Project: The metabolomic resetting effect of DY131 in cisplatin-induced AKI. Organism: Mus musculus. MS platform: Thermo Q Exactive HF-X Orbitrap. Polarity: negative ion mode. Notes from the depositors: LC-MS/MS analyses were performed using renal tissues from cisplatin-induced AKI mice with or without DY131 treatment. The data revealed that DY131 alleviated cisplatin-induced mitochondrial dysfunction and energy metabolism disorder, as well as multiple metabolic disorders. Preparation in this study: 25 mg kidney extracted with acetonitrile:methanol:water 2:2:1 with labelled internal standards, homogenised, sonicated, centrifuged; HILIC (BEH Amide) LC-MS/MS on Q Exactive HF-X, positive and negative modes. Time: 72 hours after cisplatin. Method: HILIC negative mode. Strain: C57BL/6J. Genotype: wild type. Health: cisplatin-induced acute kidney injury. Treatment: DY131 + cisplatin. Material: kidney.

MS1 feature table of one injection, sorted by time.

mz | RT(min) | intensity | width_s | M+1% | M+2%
166.983 | 6.42 | 2.9e4 | 14 | - | -
122.975 | 6.42 | 2.8e4 | 20 | - | -
132.867 | 6.42 | 2.8e4 | 7 | - | -
209.045 | 6.42 | 2.5e4 | 25 | - | -
294.029 | 6.42 | 2.1e4 | 13 | - | -
153.030 | 6.42 | 1.8e4 | 11 | - | -
194.905 | 6.42 | 1.8e4 | 12 | - | -
315.081 | 6.42 | 1.7e4 | 10 | - | -
160.024 | 6.42 | 1.6e4 | 9 | - | -
247.989 | 6.42 | 1.3e4 | 6 | - | -
183.004 | 6.42 | 1.0e4 | 9 | - | -
349.150 | 6.44 | 4.5e4 | 4 | - | -
82.953 | 6.44 | 3.4e4 | 11 | - | -
154.036 | 6.44 | 2.6e4 | 8 | - | -
337.078 | 6.46 | 7.4e4 | 4 | - | -
202.035 | 6.46 | 2.3e4 | 4 | - | -
224.022 | 6.47 | 1.1e5 | 3 | - | -
159.065 | 6.47 | 8.8e4 | 5 | - | -
254.015 | 6.47 | 2.3e4 | 15 | - | -
139.014 | 6.47 | 1.5e4 | 9 | - | -
218.077 | 6.49 | 5.5e4 | 6 | - | -
225.064 | 6.49 | 5.2e4 | 4 | - | -
278.000 | 6.49 | 1.6e4 | 8 | - | -
115.039 | 6.50 | 1.8e5 | 9 | - | -
164.038 | 6.50 | 8.9e4 | 8 | - | -
127.014 | 6.50 | 5.1e4 | 14 | - | -
189.978 | 6.50 | 2.1e4 | 8 | - | -
297.004 | 6.50 | 1.9e4 | 7 | - | -
445.130 | 6.50 | 1.4e4 | 6 | - | -
80.964 | 6.52 | 2.9e4 | 5 | - | -
284.267 | 6.52 | 2.8e4 | 24 | - | -
241.217 | 6.52 | 1.6e4 | 16 | - | -
102.055 | 6.55 | 1.7e5 | 4 | - | -
201.024 | 6.55 | 1.3e5 | 99 | - | -
207.050 | 6.55 | 1.3e4 | 9 | - | -
308.098 | 6.57 | 7.4e4 | 5 | - | -
152.034 | 6.57 | 7.1e4 | 22 | - | -
189.087 | 6.58 | 2.0e5 | 5 | - | -
227.064 | 6.58 | 1.8e5 | 6 | - | -
167.043 | 6.58 | 1.3e5 | 6 | - | -
171.102 | 6.58 | 9.1e4 | 30 | - | -
481.164 | 6.58 | 8.2e4 | 4 | - | -
109.039 | 6.58 | 8.1e4 | 7 | - | -
125.034 | 6.58 | 5.8e4 | 9 | - | -
144.581 | 6.58 | 5.4e4 | 5 | - | -
329.086 | 6.58 | 5.0e4 | 4 | - | -
86.023 | 6.58 | 3.6e4 | 22 | - | -
212.032 | 6.58 | 3.5e4 | 10 | - | -
100.003 | 6.58 | 3.1e4 | 13 | - | -
395.115 | 6.58 | 2.8e4 | 4 | - | -
319.026 | 6.58 | 2.7e4 | 5 | - | -
303.051 | 6.58 | 2.3e4 | 6 | - | -
291.130 | 6.60 | 1.2e5 | 4 | - | -
256.235 | 6.60 | 5.7e4 | 77 | - | -
208.057 | 6.60 | 4.3e4 | 4 | - | -
172.018 | 6.60 | 4.3e4 | 4 | - | -
158.909 | 6.60 | 3.1e4 | 25 | - | -
160.039 | 6.60 | 1.8e4 | 7 | - | -
143.034 | 6.61 | 6.2e4 | 6 | - | -
265.020 | 6.61 | 2.5e4 | 6 | - | -
282.252 | 6.61 | 2.4e4 | 28 | - | -
154.061 | 6.61 | 1.7e4 | 6 | - | -
129.018 | 6.63 | 1.4e5 | 4 | - | -
85.028 | 6.63 | 1.0e5 | 7 | - | -
272.086 | 6.63 | 5.6e4 | 4 | - | -
211.083 | 6.63 | 3.9e4 | 6 | - | -
140.034 | 6.63 | 2.8e4 | 7 | - | -
186.037 | 6.63 | 2.8e4 | 7 | - | -
218.006 | 6.63 | 2.6e4 | 8 | - | -
233.154 | 6.63 | 2.0e4 | 7 | - | -
210.007 | 6.64 | 6.0e4 | 4 | - | -
160.910 | 6.64 | 2.6e4 | 18 | - | -
162.055 | 6.64 | 2.0e4 | 8 | - | -
114.018 | 6.66 | 1.8e5 | 9 | - | -
299.097 | 6.66 | 1.2e5 | 5 | - | -
245.113 | 6.66 | 1.1e5 | 4 | - | -
293.176 | 6.66 | 3.0e4 | 6 | - | -
311.169 | 6.66 | 2.5e4 | 29 | - | -
216.023 | 6.67 | 1.1e5 | 6 | - | -
285.081 | 6.67 | 3.3e4 | 5 | - | -
280.236 | 6.67 | 3.1e4 | 9 | - | -
258.071 | 6.67 | 2.5e4 | 6 | - | -
339.096 | 6.67 | 2.4e4 | 4 | - | -
295.227 | 6.67 | 2.0e4 | 27 | - | -
261.037 | 6.67 | 1.5e4 | 4 | - | -
214.048 | 6.69 | 1.4e5 | 4 | - | -
207.014 | 6.71 | 1.1e5 | 5 | - | -
169.061 | 6.71 | 1.3e4 | 6 | - | -
369.098 | 6.72 | 1.3e5 | 5 | - | -
185.081 | 6.72 | 2.8e4 | 27 | - | -
91.029 | 6.72 | 2.4e4 | 34 | - | -
253.217 | 6.72 | 2.0e4 | 6 | - | -
254.015 | 6.72 | 1.9e4 | 6 | - | -
383.114 | 6.77 | 9.4e4 | 5 | - | -
388.149 | 6.77 | 9.3e4 | 4 | - | -
319.090 | 6.77 | 8.4e4 | 5 | - | -
129.055 | 6.77 | 7.9e4 | 7 | - | -
157.122 | 6.77 | 7.9e4 | 58 | - | -
361.137 | 6.77 | 7.5e4 | 5 | - | -
402.164 | 6.77 | 5.6e4 | 4 | - | -
210.053 | 6.78 | 1.8e5 | 5 | - | -
257.042 | 6.78 | 1.6e5 | 4 | - | -
256.095 | 6.78 | 1.6e5 | 4 | - | -
197.021 | 6.78 | 1.6e5 | 4 | - | -
374.121 | 6.78 | 1.5e5 | 4 | - | -
228.064 | 6.78 | 1.5e5 | 5 | - | -
830.319 | 6.78 | 1.1e5 | 4 | - | -
253.009 | 6.78 | 8.7e4 | 5 | - | -
398.118 | 6.78 | 8.4e4 | 4 | - | -
164.071 | 6.78 | 2.7e4 | 9 | - | -
73.028 | 6.80 | 1.7e5 | 7 | - | -
283.023 | 6.80 | 5.8e4 | 5 | - | -
114.935 | 6.81 | 1.7e5 | 20 | - | -
144.066 | 6.83 | 1.0e5 | 5 | - | -
200.032 | 6.84 | 1.6e5 | 11 | - | -
127.050 | 6.84 | 8.5e4 | 4 | - | -
166.983 | 6.84 | 7.7e4 | 4 | - | -
327.181 | 6.84 | 5.8e4 | 26 | - | -
159.029 | 6.86 | 1.6e5 | 5 | - | -
225.061 | 6.86 | 1.5e5 | 4 | - | -
168.077 | 6.86 | 1.4e5 | 7 | - | -
85.028 | 6.86 | 1.3e5 | 15 | - | -
284.098 | 6.86 | 1.2e5 | 4 | - | -
171.102 | 6.86 | 9.7e4 | 27 | - | -
369.098 | 6.86 | 6.5e4 | 5 | - | -
105.018 | 6.86 | 4.4e4 | 73 | - | -
221.066 | 6.87 | 6.8e4 | 21 | - | -
124.006 | 6.89 | 1.2e5 | 4 | - | -
230.066 | 6.89 | 1.0e5 | 14 | - | -
177.039 | 6.89 | 4.5e4 | 13 | - | -
140.011 | 6.90 | 2.0e5 | 4 | - | -
296.051 | 6.90 | 1.2e5 | 4 | - | -
323.037 | 6.90 | 3.9e4 | 14 | - | -
96.968 | 6.92 | 2.1e5 | 32 | - | -
199.001 | 6.92 | 1.8e5 | 7 | - | -
103.039 | 6.92 | 1.7e5 | 5 | - | -
143.034 | 6.92 | 1.7e5 | 6 | - | -
112.998 | 6.93 | 7.1e4 | 20 | - | -
231.061 | 6.95 | 1.1e5 | 3 | - | -
138.019 | 6.97 | 1.0e5 | 234 | - | -
159.065 | 6.97 | 3.2e4 | 6 | - | -
228.048 | 6.98 | 9.2e4 | 5 | - | -
331.045 | 6.98 | 8.8e4 | 4 | - | -
353.037 | 6.98 | 7.4e4 | 5 | - | -
244.013 | 6.98 | 7.3e4 | 5 | - | -
158.909 | 6.98 | 3.9e4 | 10 | - | -
107.065 | 6.98 | 3.4e4 | 6 | - | -
280.236 | 6.98 | 3.1e4 | 24 | - | -
337.062 | 7.00 | 1.7e5 | 5 | - | -
114.055 | 7.00 | 9.5e4 | 11 | - | -
391.571 | 7.00 | 8.2e4 | 4 | - | -
359.045 | 7.00 | 7.4e4 | 6 | - | -
311.169 | 7.00 | 6.9e4 | 6 | - | -
186.040 | 7.00 | 3.9e4 | 8 | - | -
122.975 | 7.00 | 3.8e4 | 37 | - | -
375.018 | 7.00 | 3.7e4 | 6 | - | -
266.004 | 7.00 | 3.1e4 | 7 | - | -
91.029 | 7.00 | 2.5e4 | 37 | - | -
99.007 | 7.01 | 6.1e4 | 34 | - | -
245.971 | 7.01 | 3.9e4 | 5 | - | -
386.139 | 7.03 | 6.6e4 | 4 | - | -
125.899 | 7.03 | 4.1e4 | 12 | - | -
95.951 | 7.03 | 3.0e4 | 11 | - | -
131.034 | 7.04 | 1.0e5 | 57 | - | -
160.024 | 7.06 | 1.5e5 | 6 | - | -
164.071 | 7.06 | 2.2e4 | 14 | - | -
159.029 | 7.06 | 2.0e4 | 5 | - | -
218.066 | 7.07 | 1.3e5 | 5 | - | -
229.011 | 7.09 | 4.4e4 | 4 | - | -
301.065 | 7.09 | 3.3e4 | 7 | - | -
158.081 | 7.09 | 2.5e4 | 15 | - | -
71.013 | 7.09 | 1.7e4 | 14 | - | -
287.049 | 7.10 | 2.0e5 | 6 | 10 | -
236.987 | 7.10 | 1.8e5 | 6 | - | -
314.965 | 7.10 | 6.2e4 | 6 | - | -
156.000 | 7.10 | 3.3e4 | 10 | - | -
309.031 | 7.10 | 3.2e4 | 5 | - | -
303.233 | 7.10 | 1.7e4 | 29 | - | -
245.113 | 7.12 | 1.3e5 | 5 | - | -
235.991 | 7.12 | 4.4e4 | 6 | - | -
284.267 | 7.12 | 3.5e4 | 11 | - | -
247.971 | 7.12 | 2.5e4 | 7 | - | -
327.001 | 7.12 | 2.3e4 | 4 | - | -
331.014 | 7.12 | 2.3e4 | 5 | - | -
251.988 | 7.12 | 2.1e4 | 9 | - | -
253.217 | 7.12 | 1.9e4 | 26 | - | -
172.097 | 7.12 | 1.8e4 | 22 | - | -
114.018 | 7.13 | 1.2e5 | 9 | - | -
160.910 | 7.13 | 1.9e4 | 8 | - | -
241.217 | 7.13 | 1.6e4 | 16 | - | -
209.045 | 7.13 | 1.4e4 | 14 | - | -
225.149 | 7.13 | 1.4e4 | 16 | - | -
382.100 | 7.15 | 1.9e5 | 4 | - | -
203.030 | 7.15 | 1.7e5 | 5 | - | -
226.048 | 7.15 | 1.4e5 | 3 | - | -
196.985 | 7.15 | 1.2e5 | 6 | - | -
300.085 | 7.15 | 1.1e5 | 4 | - | -
619.068 | 7.15 | 3.6e4 | 6 | - | -
346.055 | 7.15 | 2.8e4 | 7 | - | -
279.035 | 7.15 | 2.2e4 | 8 | - | -
116.070 | 7.17 | 1.6e5 | 188 | - | -
214.996 | 7.17 | 3.9e4 | 5 | - | -
455.097 | 7.17 | 2.8e4 | 5 | - | -
185.081 | 7.17 | 2.5e4 | 17 | - | -
218.006 | 7.17 | 1.9e4 | 23 | - | -
192.066 | 7.17 | 1.8e4 | 14 | - | -
142.050 | 7.18 | 6.9e4 | 58 | - | -
96.008 | 7.18 | 3.1e4 | 10 | - | -
227.201 | 7.18 | 1.5e4 | 16 | - | -
351.056 | 7.20 | 9.7e4 | 4 | - | -
163.024 | 7.20 | 7.3e4 | 7 | - | -
174.991 | 7.20 | 4.3e4 | 19 | - | -
193.038 | 7.20 | 3.3e4 | 10 | - | -
486.042 | 7.21 | 1.1e5 | 4 | - | -
468.032 | 7.21 | 7.0e4 | 4 | - | -
172.957 | 7.21 | 6.6e4 | 37 | - | -
297.243 | 7.21 | 2.1e4 | 16 | - | -
264.108 | 7.21 | 2.0e4 | 4 | - | -
295.227 | 7.21 | 1.6e4 | 20 | - | -
186.040 | 7.21 | 1.3e4 | 9 | - | -
173.081 | 7.23 | 2.8e4 | 26 | - | -
169.061 | 7.23 | 1.6e4 | 8 | - | -
199.169 | 7.23 | 1.5e4 | 5 | - | -
201.948 | 7.23 | 1.1e4 | 4 | - | -
244.093 | 7.24 | 2.4e4 | 3 | - | -
189.051 | 7.24 | 1.9e4 | 7 | - | -
418.041 | 7.26 | 7.2e4 | 10 | 25 | -
270.002 | 7.26 | 1.7e4 | 18 | - | -
254.015 | 7.26 | 1.4e4 | 8 | - | -
837.089 | 7.26 | 1.2e4 | 6 | - | -
85.003 | 7.28 | 6.4e4 | 35 | - | -
242.006 | 7.28 | 3.8e4 | 8 | - | -
166.983 | 7.28 | 3.6e4 | 35 | - | -
235.953 | 7.28 | 3.3e4 | 8 | - | -
542.081 | 7.28 | 2.8e4 | 4 | - | -
563.032 | 7.28 | 1.9e4 | 4 | - | -
153.029 | 7.28 | 1.8e4 | 18 | - | -
298.033 | 7.28 | 1.1e4 | 8 | - | -
233.077 | 7.29 | 4.6e4 | 4 | - | -
296.037 | 7.29 | 3.0e4 | 7 | - | -
257.007 | 7.31 | 2.2e5 | 6 | - | -
247.093 | 7.31 | 6.1e4 | 5 | - | -
156.066 | 7.31 | 2.3e4 | 4 | - | -
112.936 | 7.32 | 2.4e5 | 5 | - | -
237.966 | 7.32 | 3.4e4 | 5 | - | -
231.941 | 7.32 | 3.2e4 | 5 | - | -
164.034 | 7.32 | 1.6e4 | 6 | - | -
307.114 | 7.34 | 1.4e5 | 5 | - | -
114.018 | 7.34 | 1.3e5 | 5 | - | -
158.009 | 7.34 | 1.3e5 | 5 | - | -
274.104 | 7.34 | 4.6e4 | 5 | - | -
329.011 | 7.34 | 2.6e4 | 5 | - | -
248.983 | 7.34 | 1.9e4 | 5 | - | -
127.896 | 7.34 | 1.4e4 | 18 | - | -
282.944 | 7.35 | 1.1e5 | 4 | - | -
168.006 | 7.35 | 1.1e5 | 7 | - | -
222.977 | 7.35 | 8.6e4 | 4 | - | -
266.940 | 7.35 | 8.3e4 | 6 | - | -
242.936 | 7.35 | 5.4e4 | 6 | - | -
210.910 | 7.35 | 4.9e4 | 6 | - | -
388.095 | 7.35 | 4.8e4 | 6 | - | -
447.065 | 7.35 | 3.7e4 | 4 | - | -
244.959 | 7.35 | 3.3e4 | 5 | - | -
437.037 | 7.35 | 2.9e4 | 4 | - | -
286.016 | 7.35 | 2.9e4 | 6 | - | -
264.933 | 7.35 | 2.7e4 | 6 | - | -
342.911 | 7.35 | 2.2e4 | 4 | - | -
173.980 | 7.35 | 1.6e4 | 4 | - | -
219.062 | 7.37 | 7.1e4 | 5 | - | -
202.035 | 7.37 | 6.7e4 | 4 | - | -
321.130 | 7.37 | 2.5e4 | 10 | - | -
212.998 | 7.37 | 2.1e4 | 5 | - | -
326.906 | 7.37 | 1.1e4 | 5 | - | -
197.117 | 7.37 | 1.0e4 | 10 | - | -
185.056 | 7.38 | 2.0e5 | 4 | - | -
279.566 | 7.38 | 9.3e4 | 4 | - | -
560.140 | 7.38 | 6.1e4 | 4 | - | -
573.075 | 7.38 | 4.6e4 | 4 | - | -
524.069 | 7.38 | 2.3e4 | 4 | - | -
294.029 | 7.38 | 1.5e4 | 14 | - | -
207.050 | 7.38 | 1.2e4 | 19 | - | -
237.091 | 7.38 | 9.4e3 | 11 | - | -
180.063 | 7.40 | 1.9e4 | 6 | - | -
580.046 | 7.42 | 2.3e4 | 4 | - | -
403.555 | 7.43 | 1.1e5 | 5 | - | -
468.127 | 7.43 | 5.3e4 | 4 | - | -
808.118 | 7.43 | 2.8e4 | 4 | - | -
118.050 | 7.43 | 2.7e4 | 9 | - | -
233.559 | 7.43 | 2.7e4 | 4 | - | -
498.043 | 7.43 | 2.6e4 | 7 | - | -
82.953 | 7.45 | 5.2e4 | 23 | - | -
283.104 | 7.45 | 4.1e4 | 5 | - | -
516.052 | 7.45 | 4.0e4 | 7 | - | -
330.996 | 7.45 | 2.0e4 | 13 | - | -
235.953 | 7.45 | 2.0e4 | 6 | - | -
262.953 | 7.45 | 1.7e4 | 7 | - | -
196.993 | 7.45 | 1.5e4 | 5 | - | -
241.022 | 7.46 | 1.1e5 | 5 | - | -
260.088 | 7.46 | 6.7e4 | 4 | - | -
237.870 | 7.46 | 1.2e4 | 8 | - | -
188.019 | 7.48 | 1.5e5 | 4 | - | -
129.055 | 7.48 | 6.9e4 | 34 | - | -
194.905 | 7.48 | 6.7e4 | 20 | - | -
191.019 | 7.48 | 6.2e4 | 27 | - | -
290.099 | 7.48 | 1.5e4 | 4 | - | -
248.973 | 7.48 | 1.2e4 | 6 | - | -
214.011 | 7.48 | 1.1e4 | 4 | - | -
253.086 | 7.50 | 8.3e4 | 4 | - | -
319.009 | 7.50 | 3.4e4 | 4 | - | -
162.892 | 7.50 | 1.5e4 | 6 | - | -
528.053 | 7.50 | 1.4e4 | 10 | - | -
183.004 | 7.50 | 1.1e4 | 6 | - | -
231.967 | 7.51 | 1.1e5 | 3 | - | -
274.104 | 7.53 | 1.6e5 | 4 | - | -
184.001 | 7.53 | 1.2e5 | 5 | - | -
440.036 | 7.53 | 4.2e4 | 3 | - | -
290.955 | 7.54 | 9.2e4 | 7 | - | -
444.022 | 7.54 | 9.1e4 | 6 | - | -
118.040 | 7.54 | 3.1e4 | 44 | - | -
176.916 | 7.56 | 1.9e5 | 4 | - | -
195.926 | 7.56 | 1.7e5 | 4 | - | -
179.037 | 7.56 | 8.3e4 | 29 | - | -
79.956 | 7.56 | 8.1e4 | 6 | - | -
384.985 | 7.56 | 7.4e4 | 6 | - | -
248.983 | 7.56 | 7.1e4 | 17 | - | -
114.055 | 7.56 | 6.6e4 | 52 | - | -
287.017 | 7.57 | 1.9e5 | 7 | - | -
168.990 | 7.57 | 1.5e5 | 8 | - | -
496.072 | 7.57 | 1.1e5 | 6 | - | -
328.940 | 7.57 | 1.1e5 | 5 | - | -
143.070 | 7.57 | 5.9e4 | 40 | - | -
336.036 | 7.57 | 3.8e4 | 4 | - | -
261.002 | 7.59 | 1.4e5 | 16 | - | -
270.931 | 7.59 | 6.5e4 | 14 | - | -
540.053 | 7.60 | 1.6e5 | 4 | - | -
254.958 | 7.62 | 1.8e5 | 6 | - | -
419.541 | 7.62 | 2.6e4 | 10 | - | -
382.550 | 7.62 | 2.2e4 | 7 | - | -
162.055 | 7.62 | 2.2e4 | 17 | - | -
278.967 | 7.64 | 1.8e5 | 7 | - | -
310.993 | 7.64 | 1.7e5 | 8 | - | -
370.960 | 7.64 | 6.0e4 | 8 | - | -
238.905 | 7.64 | 5.2e4 | 8 | - | -
308.978 | 7.64 | 3.2e4 | 16 | - | -
359.051 | 7.64 | 2.4e4 | 4 | - | -
478.088 | 7.64 | 2.3e4 | 4 | - | -
333.058 | 7.65 | 2.1e5 | 4 | - | -
85.028 | 7.65 | 1.8e5 | 7 | - | -
338.934 | 7.65 | 7.8e4 | 7 | - | -
145.049 | 7.65 | 3.4e4 | 30 | - | -
211.001 | 7.67 | 8.6e4 | 6 | - | -
401.025 | 7.67 | 7.8e4 | 5 | - | -
214.012 | 7.67 | 6.5e4 | 5 | - | -
368.999 | 7.67 | 5.1e4 | 5 | - | -
348.961 | 7.67 | 4.2e4 | 5 | - | -
459.031 | 7.67 | 3.3e4 | 4 | - | -
311.979 | 7.67 | 3.1e4 | 4 | - | -
387.010 | 7.67 | 3.0e4 | 6 | - | -
294.934 | 7.67 | 1.9e4 | 10 | - | -
303.232 | 7.67 | 1.5e4 | 6 | - | -
383.012 | 7.68 | 4.2e4 | 6 | - | -
618.085 | 7.68 | 2.8e4 | 4 | - | -
159.102 | 7.68 | 2.1e4 | 4 | - | -
420.996 | 7.70 | 1.5e5 | 5 | - | -
297.152 | 7.70 | 3.0e4 | 13 | - | -
311.855 | 7.70 | 2.7e4 | 12 | - | -
314.857 | 7.70 | 2.3e4 | 12 | - | -
317.109 | 7.71 | 1.1e5 | 6 | - | -
613.138 | 7.71 | 7.6e4 | 4 | - | -
242.006 | 7.71 | 6.3e4 | 8 | - | -
95.951 | 7.71 | 5.3e4 | 76 | - | -
135.029 | 7.71 | 3.6e4 | 10 | - | -
156.000 | 7.71 | 3.2e4 | 22 | - | -
250.012 | 7.71 | 2.5e4 | 8 | - | -
193.037 | 7.71 | 1.8e4 | 10 | - | -
226.012 | 7.73 | 1.5e5 | 13 | - | -
446.070 | 7.73 | 1.1e5 | 4 | - | -
361.066 | 7.73 | 9.7e4 | 7 | - | -
274.056 | 7.73 | 7.2e4 | 4 | - | -
310.854 | 7.73 | 3.9e4 | 10 | - | -
209.029 | 7.73 | 3.6e4 | 32 | - | -
306.857 | 7.73 | 3.4e4 | 14 | - | -
487.099 | 7.75 | 1.4e5 | 4 | - | -
288.949 | 7.75 | 8.6e4 | 13 | - | -
243.038 | 7.75 | 5.9e4 | 7 | - | -
82.953 | 7.75 | 4.6e4 | 17 | - | -
484.027 | 7.75 | 3.7e4 | 4 | - | -
330.996 | 7.75 | 3.4e4 | 10 | - | -
196.001 | 7.75 | 2.9e4 | 9 | - | -
327.180 | 7.75 | 2.5e4 | 18 | - | -
308.854 | 7.75 | 1.9e4 | 11 | - | -
237.870 | 7.75 | 1.8e4 | 8 | - | -
186.112 | 7.75 | 1.4e4 | 8 | - | -
298.070 | 7.76 | 2.1e5 | 4 | - | -
312.855 | 7.76 | 6.0e4 | 13 | - | -
621.083 | 7.76 | 6.0e4 | 5 | - | -
309.856 | 7.76 | 4.8e4 | 10 | - | -
603.073 | 7.76 | 3.5e4 | 6 | - | -
102.055 | 7.76 | 2.5e4 | 5 | - | -
380.014 | 7.76 | 1.3e4 | 5 | - | -
